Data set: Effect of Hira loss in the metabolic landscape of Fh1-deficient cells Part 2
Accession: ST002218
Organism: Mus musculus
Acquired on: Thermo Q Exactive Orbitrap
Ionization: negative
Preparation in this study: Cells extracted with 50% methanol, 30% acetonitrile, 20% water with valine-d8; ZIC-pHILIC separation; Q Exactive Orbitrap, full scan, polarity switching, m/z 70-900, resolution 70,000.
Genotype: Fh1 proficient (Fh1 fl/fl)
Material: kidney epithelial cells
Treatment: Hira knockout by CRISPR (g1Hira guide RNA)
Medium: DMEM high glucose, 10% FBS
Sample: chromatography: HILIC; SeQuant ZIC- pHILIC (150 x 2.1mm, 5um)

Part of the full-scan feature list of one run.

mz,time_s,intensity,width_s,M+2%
236.060,247,2.0e5,14,-
364.038,247,1.3e5,10,-
449.178,247,7.2e4,20,-
213.013,250,6.8e5,19,-
128.020,250,2.7e5,5,-
130.074,250,1.3e5,10,-
191.031,251,3.3e5,15,-
128.028,251,1.9e5,24,-
237.092,251,1.1e5,24,-
152.002,251,1.0e5,6,-
196.073,251,9.0e4,6,-
177.034,252,1.7e5,13,-
83.025,254,1.9e5,5,-
86.025,254,1.5e5,195,-
295.034,254,9.9e4,15,-
97.041,254,7.9e4,48,-
99.082,254,6.9e4,21,-
127.996,255,3.0e5,14,-
128.043,255,2.7e5,14,-
128.077,255,2.0e5,13,-
247.994,255,2.0e5,23,-
265.148,255,1.4e5,14,-
367.171,255,8.4e4,14,-
99.020,255,7.9e4,49,-
196.029,255,7.8e4,14,-
129.032,256,6.2e5,9,-
227.961,256,5.4e5,19,-
126.905,256,4.9e5,13,-
302.001,256,3.6e5,19,-
550.212,256,2.7e5,21,-
226.012,256,1.7e5,13,-
325.156,256,8.4e4,14,-
792.198,256,8.3e4,13,-
111.020,257,9.2e5,7,-
85.030,257,5.8e5,31,-
641.173,257,2.3e5,18,-
146.025,257,2.1e5,144,-
130.103,257,1.3e5,9,-
341.119,257,9.6e4,16,-
490.148,259,5.7e5,20,-
